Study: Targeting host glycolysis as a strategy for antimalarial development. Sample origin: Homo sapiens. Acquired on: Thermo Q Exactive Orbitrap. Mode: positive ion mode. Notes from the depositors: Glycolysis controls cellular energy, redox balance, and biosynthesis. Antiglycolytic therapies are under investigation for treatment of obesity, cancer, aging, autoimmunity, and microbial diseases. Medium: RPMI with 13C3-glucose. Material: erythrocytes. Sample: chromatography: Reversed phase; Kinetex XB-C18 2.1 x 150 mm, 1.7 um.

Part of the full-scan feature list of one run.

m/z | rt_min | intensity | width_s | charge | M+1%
157.515 | 1.29 | 2.6e6 | 9 | - | -
427.095 | 1.29 | 1.8e6 | 6 | 1 | 13
285.100 | 1.29 | 1.5e6 | 8 | - | -
168.020 | 1.29 | 1.2e6 | 11 | - | -
97.995 | 1.29 | 1.1e6 | 12 | - | -
252.108 | 1.29 | 8.3e5 | 4 | - | -
149.526 | 1.29 | 8.3e5 | 11 | - | -
118.508 | 1.29 | 8.1e5 | 2 | - | -
161.027 | 1.29 | 7.6e5 | 6 | - | -
212.059 | 1.29 | 7.5e5 | 2 | - | -
154.993 | 1.29 | 6.5e5 | 9 | - | -
169.018 | 1.29 | 5.2e5 | 3 | - | -
145.489 | 1.29 | 4.8e5 | 6 | - | -
393.020 | 1.30 | 1.1e6 | 7 | - | -
83.017 | 1.30 | 9.6e5 | 29 | - | -
184.995 | 1.30 | 7.7e5 | 13 | - | -
146.487 | 1.30 | 6.7e5 | 7 | - | -
185.993 | 1.30 | 5.8e5 | 3 | - | -
138.998 | 1.30 | 5.6e5 | 7 | - | -
113.964 | 1.30 | 5.0e5 | 3 | - | -
511.075 | 1.30 | 4.8e5 | 4 | - | -
355.067 | 1.30 | 4.2e5 | 5 | - | -
81.015 | 1.31 | 1.3e6 | 22 | - | -
137.503 | 1.31 | 1.1e6 | 11 | - | -
164.967 | 1.31 | 3.3e5 | 7 | - | -
79.022 | 1.32 | 4.0e9 | 3 | 1 | 2
116.977 | 1.32 | 7.7e6 | 5 | - | -
146.986 | 1.32 | 1.5e6 | 11 | - | -
145.986 | 1.32 | 9.8e5 | 12 | - | -
160.497 | 1.32 | 9.7e5 | 8 | - | -
165.501 | 1.32 | 6.2e5 | 8 | - | -
167.499 | 1.32 | 4.1e5 | 7 | - | -
112.051 | 1.32 | 3.8e5 | 6 | - | -
241.111 | 1.32 | 3.7e5 | 3 | - | -
193.961 | 1.32 | 3.4e5 | 6 | - | -
80.021 | 1.33 | 3.6e7 | 11 | - | -
129.013 | 1.33 | 1.1e6 | 12 | - | -
166.501 | 1.33 | 8.4e5 | 5 | - | -
140.010 | 1.33 | 5.2e5 | 4 | - | -
328.019 | 1.33 | 4.3e5 | 4 | - | -
126.494 | 1.33 | 4.2e5 | 7 | - | -
176.510 | 1.33 | 3.8e5 | 14 | - | -
137.002 | 1.34 | 1.8e7 | 15 | - | -
144.988 | 1.34 | 9.3e6 | 17 | - | -
176.009 | 1.34 | 3.9e6 | 14 | - | -
256.960 | 1.34 | 3.2e6 | 22 | - | -
145.988 | 1.34 | 2.6e6 | 13 | - | -
138.000 | 1.34 | 2.5e6 | 15 | - | -
213.963 | 1.34 | 8.0e5 | 13 | - | -
269.968 | 1.34 | 7.3e5 | 9 | - | -
143.990 | 1.34 | 7.0e5 | 7 | - | -
145.490 | 1.34 | 6.7e5 | 6 | - | -
144.489 | 1.34 | 5.7e5 | 8 | - | -
148.992 | 1.34 | 5.4e5 | 6 | - | -
215.958 | 1.34 | 5.0e5 | 2 | - | -
191.978 | 1.34 | 4.7e5 | 8 | - | -
250.005 | 1.34 | 3.9e5 | 3 | - | -
147.984 | 1.34 | 3.8e5 | 2 | - | -
79.022 | 1.36 | 4.0e9 | 11 | 1 | 2
150.951 | 1.36 | 2.1e6 | 13 | - | -
153.489 | 1.36 | 1.6e6 | 12 | - | -
157.042 | 1.36 | 1.5e6 | 20 | - | -
177.007 | 1.36 | 9.7e5 | 9 | - | -
228.965 | 1.36 | 6.3e5 | 11 | - | -
191.066 | 1.36 | 3.7e5 | 6 | - | -
146.007 | 1.37 | 4.3e6 | 12 | - | -
167.487 | 1.37 | 1.7e6 | 14 | - | -
287.978 | 1.37 | 1.5e6 | 13 | - | -
209.964 | 1.37 | 1.2e6 | 10 | - | -
78.014 | 1.37 | 5.8e5 | 17 | - | -
155.991 | 1.37 | 4.5e5 | 4 | - | -
159.039 | 1.38 | 9.1e5 | 24 | - | -
274.103 | 1.38 | 4.9e5 | 4 | - | -
168.962 | 1.38 | 4.3e5 | 4 | - | -
259.983 | 1.38 | 4.0e5 | 8 | - | -
221.006 | 1.38 | 3.3e5 | 7 | - | -
79.019 | 1.40 | 2.7e7 | 4 | - | -
219.010 | 1.41 | 4.8e5 | 12 | - | -
204.000 | 1.41 | 4.0e5 | 14 | - | -
101.004 | 1.42 | 3.7e7 | 5 | - | -
80.021 | 1.42 | 3.2e7 | 12 | - | -
162.974 | 1.42 | 1.3e6 | 48 | - | -
319.001 | 1.42 | 7.0e5 | 7 | - | -
76.040 | 1.42 | 7.0e5 | 4 | - | -
168.485 | 1.42 | 3.9e5 | 5 | - | -
406.005 | 1.42 | 3.5e5 | 6 | - | -
254.964 | 1.42 | 3.5e5 | 4 | - | -
152.952 | 1.42 | 3.4e5 | 8 | - | -
219.048 | 1.42 | 3.2e5 | 3 | - | -
240.987 | 1.43 | 4.2e6 | 19 | - | -
65.994 | 1.43 | 1.3e6 | 16 | - | -
157.029 | 1.43 | 1.3e6 | 17 | - | -
87.092 | 1.43 | 9.9e5 | 6 | - | -
242.983 | 1.43 | 4.5e5 | 12 | - | -
217.014 | 1.43 | 4.4e5 | 5 | - | -
167.954 | 1.43 | 3.9e5 | 6 | - | -
79.020 | 1.44 | 2.7e7 | 10 | - | -
273.963 | 1.44 | 3.4e6 | 13 | - | -
88.077 | 1.44 | 1.4e6 | 6 | - | -
117.103 | 1.44 | 8.7e5 | 4 | - | -
75.056 | 1.44 | 5.8e5 | 4 | - | -
264.968 | 1.44 | 5.2e5 | 15 | - | -
185.964 | 1.44 | 3.6e5 | 2 | - | -
245.968 | 1.45 | 1.6e6 | 8 | - | -
76.040 | 1.45 | 6.5e5 | 11 | - | -
255.963 | 1.45 | 3.0e5 | 4 | - | -
260.956 | 1.46 | 5.7e5 | 6 | - | -
274.975 | 1.46 | 4.8e5 | 4 | - | -
154.993 | 1.46 | 4.1e5 | 4 | - | -
81.026 | 1.47 | 8.2e6 | 4 | - | -
107.000 | 1.47 | 1.1e6 | 8 | - | -
258.961 | 1.47 | 1.1e6 | 18 | - | -
275.958 | 1.47 | 5.6e5 | 8 | - | -
154.487 | 1.47 | 4.6e5 | 9 | - | -
78.989 | 1.48 | 4.0e5 | 16 | - | -
79.110 | 1.49 | 4.1e5 | 11 | - | -
257.978 | 1.49 | 3.1e5 | 7 | - | -
79.029 | 1.50 | 3.1e6 | 13 | - | -
79.041 | 1.50 | 1.2e6 | 13 | - | -
79.044 | 1.50 | 6.0e5 | 21 | - | -
301.957 | 1.51 | 1.9e6 | 15 | - | -
259.958 | 1.51 | 4.6e5 | 8 | - | -
157.029 | 1.52 | 9.9e5 | 13 | - | -
79.022 | 1.53 | 3.0e9 | 3 | - | -
123.056 | 1.53 | 5.2e7 | 3 | 1 | 6
150.058 | 1.53 | 5.4e6 | 3 | - | -
137.046 | 1.53 | 3.6e6 | 3 | - | -
133.032 | 1.53 | 1.3e6 | 3 | - | -
241.155 | 1.53 | 8.5e5 | 4 | - | -
178.946 | 1.53 | 8.2e5 | 40 | - | -
195.949 | 1.54 | 1.8e6 | 38 | - | -
223.944 | 1.54 | 9.9e5 | 12 | - | -
180.984 | 1.54 | 6.1e5 | 35 | - | -
157.030 | 1.55 | 6.7e5 | 9 | - | -
349.054 | 1.55 | 3.3e5 | 8 | - | -
79.022 | 1.56 | 2.7e9 | 3 | - | -
149.023 | 1.56 | 4.2e6 | 4 | - | -
301.141 | 1.56 | 3.0e5 | 6 | - | -
81.026 | 1.57 | 7.7e6 | 5 | - | -
338.102 | 1.58 | 1.6e6 | 6 | - | -
204.000 | 1.58 | 4.4e5 | 8 | - | -
65.994 | 1.59 | 9.5e5 | 14 | - | -
145.097 | 1.59 | 4.7e5 | 20 | - | -
127.513 | 1.59 | 4.6e5 | 25 | - | -
152.074 | 1.59 | 3.3e5 | 18 | - | -
79.110 | 1.61 | 3.2e5 | 8 | - | -
76.040 | 1.62 | 4.1e5 | 3 | - | -
664.116 | 1.63 | 4.6e5 | 9 | - | -
79.022 | 1.64 | 2.7e9 | 8 | - | -
81.018 | 1.64 | 1.3e8 | 4 | - | -
114.092 | 1.64 | 2.3e6 | 49 | - | -
182.081 | 1.64 | 2.3e6 | 8 | 1 | 10
136.076 | 1.64 | 1.2e6 | 6 | - | -
93.038 | 1.64 | 1.1e6 | 14 | - | -
118.508 | 1.64 | 8.8e5 | 17 | - | -
165.055 | 1.64 | 6.2e5 | 6 | - | -
123.044 | 1.64 | 5.1e5 | 8 | - | -
332.562 | 1.64 | 5.0e5 | 4 | - | -
439.017 | 1.65 | 6.0e5 | 8 | - | -
424.052 | 1.65 | 4.4e5 | 8 | - | -
354.096 | 1.65 | 4.2e5 | 3 | - | -
80.021 | 1.66 | 2.0e7 | 11 | - | -
346.047 | 1.67 | 7.6e5 | 8 | 1 | 11
76.022 | 1.67 | 4.1e5 | 3 | - | -
162.022 | 1.67 | 3.5e5 | 3 | - | -
308.091 | 1.68 | 1.5e8 | 5 | 1 | 10
86.097 | 1.68 | 1.1e7 | 14 | - | -
615.175 | 1.68 | 3.8e6 | 4 | 1 | 27
233.059 | 1.68 | 1.1e6 | 5 | - | -
91.022 | 1.68 | 9.3e5 | 14 | - | -
346.038 | 1.68 | 6.9e5 | 6 | - | -
324.402 | 1.68 | 4.2e5 | 5 | - | -
142.032 | 1.68 | 3.4e5 | 4 | - | -
77.022 | 1.68 | 3.3e5 | 4 | - | -
546.190 | 1.69 | 3.4e5 | 4 | - | -
668.086 | 1.69 | 3.3e5 | 4 | 1 | 31
290.135 | 1.70 | 3.0e6 | 4 | 1 | 17
79.030 | 1.70 | 2.2e6 | 14 | - | -
179.048 | 1.70 | 2.1e6 | 6 | - | -
291.065 | 1.70 | 4.1e5 | 4 | - | -
210.116 | 1.70 | 3.8e5 | 13 | - | -
162.022 | 1.70 | 3.7e5 | 3 | - | -
653.122 | 1.70 | 3.3e5 | 5 | - | -
79.015 | 1.71 | 2.0e6 | 9 | - | -
330.073 | 1.71 | 1.6e6 | 9 | 1 | 13
188.071 | 1.71 | 4.8e5 | 28 | - | -
233.982 | 1.71 | 3.1e5 | 4 | - | -
79.041 | 1.72 | 7.4e5 | 3 | - | -
320.091 | 1.75 | 5.3e6 | 4 | 1 | 13
116.006 | 1.75 | 7.3e5 | 24 | - | -
136.062 | 1.75 | 5.0e5 | 16 | - | -
191.049 | 1.75 | 4.7e5 | 4 | - | -
79.022 | 1.76 | 1.8e9 | 6 | - | -
132.102 | 1.76 | 3.2e7 | 14 | 1 | 6
348.070 | 1.76 | 4.6e6 | 9 | 1 | 10
97.512 | 1.76 | 1.1e6 | 50 | - | -
88.507 | 1.76 | 8.7e5 | 43 | - | -
247.144 | 1.76 | 8.2e5 | 30 | 1 | 22
87.101 | 1.76 | 5.9e5 | 17 | - | -
470.144 | 1.76 | 2.9e5 | 6 | - | -
79.022 | 1.79 | 1.3e9 | 3 | - | -
229.155 | 1.79 | 4.0e5 | 12 | - | -
81.018 | 1.85 | 7.8e7 | 6 | - | -
80.021 | 1.85 | 1.3e7 | 6 | 1 | 2
100.015 | 1.85 | 6.4e5 | 20 | - | -
157.515 | 1.85 | 2.9e5 | 3 | - | -
79.030 | 1.86 | 1.2e6 | 5 | - | -
241.155 | 1.86 | 5.6e5 | 25 | - | -
251.070 | 1.88 | 5.2e5 | 9 | 1 | 9
113.108 | 1.89 | 2.5e6 | 43 | - | -
120.528 | 1.89 | 2.9e5 | 8 | - | -
100.015 | 1.92 | 6.0e5 | 7 | - | -
79.011 | 1.92 | 4.6e5 | 8 | - | -
79.034 | 1.92 | 3.8e5 | 13 | - | -
274.092 | 1.93 | 1.0e6 | 16 | - | -
81.018 | 1.95 | 5.5e7 | 5 | - | -
80.021 | 1.95 | 9.5e6 | 3 | - | -
109.020 | 1.95 | 7.1e5 | 60 | - | -
79.022 | 1.98 | 1.1e9 | 3 | - | -
149.023 | 1.99 | 5.3e6 | 16 | - | -
80.021 | 2.00 | 8.8e6 | 3 | - | -
130.050 | 2.04 | 2.3e6 | 11 | - | -
79.022 | 2.05 | 9.7e8 | 3 | - | -
99.513 | 2.06 | 5.3e5 | 51 | - | -
149.023 | 2.07 | 6.5e6 | 48 | - | -
279.159 | 2.07 | 2.8e6 | 11 | 1 | 17
113.108 | 2.08 | 2.6e6 | 11 | - | -
79.022 | 2.09 | 1.0e9 | 7 | 1 | 0
76.040 | 2.09 | 8.0e5 | 28 | - | -
301.141 | 2.09 | 3.7e5 | 13 | - | -
81.015 | 2.09 | 3.1e5 | 28 | - | -
74.061 | 2.10 | 1.1e7 | 4 | - | -
100.015 | 2.10 | 5.1e5 | 17 | - | -
114.092 | 2.11 | 2.4e6 | 10 | - | -
79.022 | 2.12 | 9.3e8 | 3 | 1 | 0
74.061 | 2.12 | 1.2e7 | 9 | - | -
70.013 | 2.13 | 1.0e6 | 21 | - | -
79.022 | 2.15 | 8.6e8 | 4 | - | -
81.018 | 2.15 | 4.3e7 | 13 | - | -
114.092 | 2.18 | 2.2e6 | 3 | - | -
81.521 | 2.18 | 6.6e5 | 49 | - | -
79.022 | 2.23 | 6.8e8 | 3 | - | -
111.021 | 2.23 | 3.4e5 | 28 | - | -
81.026 | 2.24 | 1.4e6 | 5 | - | -
80.021 | 2.27 | 5.4e6 | 3 | - | -
79.022 | 2.29 | 5.9e8 | 3 | - | -
79.022 | 2.31 | 5.0e8 | 3 | - | -
113.108 | 2.32 | 2.6e6 | 17 | - | -
125.987 | 2.32 | 1.1e6 | 56 | - | -
70.014 | 2.32 | 9.9e5 | 31 | - | -
141.959 | 2.32 | 8.4e5 | 54 | - | -
130.967 | 2.32 | 5.8e5 | 57 | - | -
135.945 | 2.32 | 3.1e5 | 45 | - | -
115.964 | 2.32 | 3.0e5 | 47 | - | -
90.527 | 2.33 | 1.5e6 | 51 | - | -
186.956 | 2.33 | 5.7e5 | 53 | - | -
184.986 | 2.33 | 4.2e5 | 55 | - | -
154.990 | 2.33 | 3.3e5 | 52 | - | -
98.513 | 2.34 | 4.4e5 | 13 | - | -
81.018 | 2.35 | 2.8e7 | 2 | - | -
74.061 | 2.35 | 1.2e7 | 4 | - | -
114.092 | 2.35 | 2.5e6 | 17 | - | -
158.961 | 2.35 | 1.7e6 | 56 | - | -
128.951 | 2.35 | 9.4e5 | 61 | - | -
148.977 | 2.35 | 5.4e5 | 54 | - | -
139.982 | 2.35 | 3.6e5 | 49 | - | -
182.985 | 2.36 | 3.7e5 | 49 | - | -
97.992 | 2.36 | 3.3e5 | 54 | - | -
80.021 | 2.38 | 5.7e6 | 8 | - | -
102.034 | 2.38 | 9.0e5 | 24 | - | -
167.013 | 2.38 | 4.1e5 | 40 | - | -
79.022 | 2.39 | 5.7e8 | 6 | - | -
81.018 | 2.39 | 3.4e7 | 3 | - | -
143.997 | 2.40 | 4.8e5 | 53 | - | -
159.969 | 2.40 | 4.3e5 | 43 | - | -
113.964 | 2.41 | 1.2e6 | 61 | - | -
84.045 | 2.47 | 3.9e6 | 6 | - | -
307.083 | 2.48 | 5.1e6 | 12 | 2 | 25
76.040 | 2.48 | 9.6e5 | 20 | - | -
613.160 | 2.48 | 4.9e5 | 14 | - | -
308.081 | 2.53 | 4.2e5 | 12 | - | -
84.960 | 2.57 | 5.0e5 | 52 | - | -
177.958 | 2.57 | 4.0e5 | 18 | - | -
102.971 | 2.57 | 3.1e5 | 36 | - | -
79.022 | 2.58 | 4.5e8 | 8 | - | -
81.018 | 2.58 | 2.2e7 | 8 | - | -
195.968 | 2.61 | 4.6e5 | 19 | - | -
154.942 | 2.65 | 4.5e5 | 12 | - | -
172.952 | 2.65 | 4.4e5 | 17 | - | -
81.018 | 2.67 | 1.8e7 | 6 | - | -
79.022 | 2.70 | 3.7e8 | 5 | - | -
100.076 | 2.71 | 1.1e7 | 73 | - | -
81.018 | 2.72 | 1.4e7 | 5 | - | -
100.076 | 2.74 | 1.3e7 | 3 | - | -
79.022 | 2.81 | 2.6e8 | 3 | - | -
74.061 | 2.81 | 1.2e7 | 4 | - | -
79.022 | 2.84 | 2.8e8 | 7 | - | -
81.026 | 2.84 | 6.5e5 | 7 | - | -
74.061 | 2.87 | 1.3e7 | 3 | - | -
81.018 | 2.87 | 1.2e7 | 3 | - | -
